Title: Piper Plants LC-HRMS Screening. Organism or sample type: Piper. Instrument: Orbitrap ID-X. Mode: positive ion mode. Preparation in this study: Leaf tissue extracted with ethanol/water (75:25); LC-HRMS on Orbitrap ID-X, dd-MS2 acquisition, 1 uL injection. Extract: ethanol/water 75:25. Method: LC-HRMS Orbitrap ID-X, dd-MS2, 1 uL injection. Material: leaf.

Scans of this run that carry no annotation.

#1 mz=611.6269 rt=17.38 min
419.9948:3 418.9956:2 416.0382:2 357.0692:5 356.0707:19 355.0703:16 345.9790:3 344.9780:2 328.3405:24 327.3374:20 311.3144:100 310.3120:87 309.3269:24 300.3094:21 300.0638:9 299.3064:26 299.0624:9 287.0078:4 286.0110:13 285.0105:22 283.2833:93 282.2800:95 282.0530:6 281.2960:26 281.0519:6 269.9798:6 268.9789:7 240.0960:6 239.0953:10 223.0820:2 222.0861:8 221.0848:16 167.0556:5 150.0452:3 149.0448:13 91.0571:12

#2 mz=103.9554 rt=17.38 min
62.9293:28 60.0810:100 58.0653:22

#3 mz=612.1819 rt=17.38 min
420.9936:23 402.9846:17 357.0684:100 356.0709:32 355.0706:64 346.9732:20 312.3178:13 311.3147:46 310.3130:23 301.0602:45 300.3100:9 300.0638:18 299.0625:38 287.0081:65 286.0105:37 285.0106:80 284.2869:11 283.2838:36 283.0489:29 282.2807:28 282.0522:10 281.2964:11 281.0526:20 270.9771:19 269.9794:11 268.9786:18 241.0927:17 240.0964:13 239.0955:43 223.0827:24 222.0860:14 221.0849:55 167.0555:19 151.0417:14 149.0448:61 91.0571:58

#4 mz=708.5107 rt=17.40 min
607.4007:7 551.3376:39 497.2778:1 496.2743:1 495.2738:100 495.1882:3 495.1484:2 439.2108:24 383.1482:5 89.0608:2

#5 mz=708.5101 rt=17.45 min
608.4020:8 607.4115:1 552.3408:44 551.3372:12 496.2773:100 495.2736:53 440.2141:21 439.2106:15 403.2862:1 384.1522:2 383.1469:5 134.9748:1 89.0602:3

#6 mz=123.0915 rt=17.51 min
123.0914:100 108.0763:3 108.0679:1 107.0682:1 106.0653:1 96.0522:1 95.0490:1 82.0649:30 81.0697:2 80.0573:8 80.0491:2 79.0539:5 67.0539:2 67.0414:5 66.0421:1 65.0383:2 55.0541:4 54.0418:1 53.0384:2

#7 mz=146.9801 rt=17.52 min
132.0680:1 123.9641:7 105.9535:13 79.0539:4 64.9269:100

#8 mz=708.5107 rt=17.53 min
607.4005:7 551.3373:40 495.2736:100 495.1886:3 495.1464:2 439.2108:25 383.1471:5 89.0608:2

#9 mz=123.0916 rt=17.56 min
123.0921:100 108.0768:3 108.0687:2 107.0691:1 106.0655:1 96.0811:1 95.0857:1 95.0493:1 82.0654:32 81.0701:3 80.0578:8 80.0496:3 79.0544:5 78.0421:1 67.0544:2 67.0418:6 65.0387:2 55.0544:4 54.0420:1 53.0389:1

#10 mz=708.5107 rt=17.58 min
607.4044:7 551.3408:37 551.2369:2 495.2770:100 495.1889:5 495.1517:3 439.2137:25 439.1385:1 383.1497:5 89.0614:2

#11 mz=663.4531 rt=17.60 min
663.4601:3 637.1231:1 635.1785:1 551.3274:11 550.1062:1 495.2652:100 439.2030:47 405.1911:1 383.1412:12 370.3038:1 327.2618:1 327.0787:3

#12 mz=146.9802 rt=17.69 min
132.0682:1 123.9641:6 106.0649:1 105.9536:12 95.0490:1 79.0540:4 64.9270:100

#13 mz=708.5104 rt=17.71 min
607.4006:7 551.3372:41 495.2735:100 495.1890:3 495.1472:2 439.2106:25 383.1476:5 327.0826:1 133.0876:1 89.0605:2

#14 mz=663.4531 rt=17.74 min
663.4600:3 551.3270:14 495.2645:100 439.2025:50 383.1404:15 327.0780:3 307.1077:1 265.1837:1 210.1991:1 136.0595:1

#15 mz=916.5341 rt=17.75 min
638.2739:2 637.2594:2 609.2481:2 592.2628:1 579.2224:31 578.2459:2 577.2421:2 565.2242:1 551.2269:8 550.2224:6 549.2340:1 535.2327:18 533.2136:1 517.2218:100 515.2064:2 507.2400:1 506.1955:2 491.2426:1 489.2272:2

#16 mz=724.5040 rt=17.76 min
665.0068:6 661.4430:13 605.3849:51 559.8577:5 549.3218:100 507.2745:6 495.2736:15 493.2581:44 451.2098:5 437.1900:9 148.9994:22 133.0865:6 89.0605:7

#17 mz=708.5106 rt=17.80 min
608.4048:9 607.4003:1 552.3411:47 551.3376:16 496.2775:100 496.1890:3 495.2738:51 495.1884:2 440.2143:23 439.2104:15 384.1512:4 383.1466:4 328.0867:1

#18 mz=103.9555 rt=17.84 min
75.9433:5 62.9293:30 60.0809:100 58.0653:24

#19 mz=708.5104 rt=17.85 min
607.4004:8 551.3373:42 551.1871:1 497.2804:2 496.2787:1 495.2735:100 495.1879:3 495.1481:2 495.0998:1 439.2107:25 383.1472:5 327.0821:2

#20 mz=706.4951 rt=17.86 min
607.4008:5 551.3374:34 495.2735:100 495.1879:3 495.1479:2 439.2108:25 383.1472:5

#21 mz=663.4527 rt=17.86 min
551.3272:12 495.2650:100 439.2027:50 383.1401:14 327.0778:4

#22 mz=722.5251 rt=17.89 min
607.3987:8 574.5039:5 551.3367:40 511.2663:7 495.2731:100 439.2111:24 383.8748:4 292.9195:4 194.1260:4 192.0347:4 148.9993:30 133.0874:8 97.1119:4 95.0868:8 89.0607:16

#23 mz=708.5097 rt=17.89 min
607.4009:8 551.3381:39 551.1859:1 497.2794:2 496.2776:2 495.2742:100 495.1883:4 495.1492:3 439.2112:26 383.1480:5 327.0834:1

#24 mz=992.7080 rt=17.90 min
607.3888:6 551.3268:38 495.2649:100 439.2028:25 383.1407:4 327.0780:2

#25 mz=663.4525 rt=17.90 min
551.3271:15 495.2648:100 439.2026:52 383.1402:13 327.0770:4

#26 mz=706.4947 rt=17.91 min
607.4003:5 551.3373:36 551.2332:1 495.2735:100 495.1883:3 495.1472:2 439.2105:27 383.1473:5

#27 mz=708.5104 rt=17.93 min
607.4008:8 551.3374:39 497.2798:2 496.2760:1 495.2736:100 495.1878:3 495.1486:3 439.2108:23 383.1477:4 327.0847:1

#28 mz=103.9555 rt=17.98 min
62.9287:36 60.9304:4 60.0805:100 58.0649:14

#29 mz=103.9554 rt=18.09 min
62.9288:25 60.0806:100 58.0649:27

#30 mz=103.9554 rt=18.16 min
62.9288:54 60.0806:100 59.0729:5 58.0649:18

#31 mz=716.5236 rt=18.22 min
573.4973:10 439.3283:8 313.2765:2 261.2251:1 255.0588:1 233.1578:100 233.1286:6 233.1157:2 183.0428:2 155.0125:1 145.1037:1 135.1179:3 133.0870:2 132.9877:1 123.1181:2 121.1029:4 119.0867:2 109.1026:6 107.0871:4 105.0705:2 95.0868:10 93.0711:5 91.0550:2 89.0607:5 83.0864:3

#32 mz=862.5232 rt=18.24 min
776.5144:3 585.2321:12 584.2206:45 583.2185:25 567.2112:2 564.2670:2 528.2315:3 525.2104:10 524.2026:7 523.1955:3 512.1969:4 511.1991:7 507.1986:2 498.2239:51 497.2134:100 496.2092:83 482.2330:2 482.1864:3 481.2213:34 480.2099:40 479.2066:37 478.1999:3 469.2171:5 468.2162:5 462.1982:3 454.2285:4 453.2272:21 452.2171:8 451.2102:16 450.2032:14 438.1997:5 437.1924:2 436.2193:3 435.2160:3 424.2208:5 423.2174:2

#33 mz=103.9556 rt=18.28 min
62.9288:100 60.0806:31 59.0728:2 58.0649:6

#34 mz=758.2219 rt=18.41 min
684.5788:7 683.2934:7 503.1936:12 416.0381:14 415.0371:12 360.0289:36 359.0289:55 356.0710:10 355.0651:10 345.9762:28 344.9770:25 342.0172:14 341.0164:21 324.9878:9 300.0629:47 299.0622:100 285.0102:19 282.0535:23 281.0523:55 240.0950:12 239.0947:19 226.0435:10 225.0435:29 222.0861:11 221.0855:30 200.7763:7 167.0555:28 155.1725:6 150.0457:13 149.9506:5 149.0447:68 122.1119:4 91.0570:20 89.0985:3

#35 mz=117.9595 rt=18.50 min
115.9644:1 98.9613:1 95.0489:2 94.9432:5 76.9327:11 72.0806:1 59.9300:5 59.0727:65 58.0649:100 55.0542:1

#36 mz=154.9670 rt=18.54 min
113.9643:12 90.9481:35 72.9374:100

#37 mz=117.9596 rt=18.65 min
95.0491:1 94.9433:4 76.9327:9 72.9369:1 70.0648:1 59.9300:6 59.0727:63 58.0649:100

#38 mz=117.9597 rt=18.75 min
95.0489:1 94.9433:7 76.9327:15 72.9368:2 59.9300:8 59.0727:63 58.0649:100 57.9346:1

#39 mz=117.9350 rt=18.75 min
94.9433:8 90.9472:1 76.9327:19 72.9369:3 70.0648:1 59.9300:9 59.0727:60 58.0649:100 57.9347:1

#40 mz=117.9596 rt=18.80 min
94.9434:9 76.9328:20 75.9453:1 72.9369:2 59.9301:10 59.0728:63 58.0650:100 57.9347:2 55.9342:1
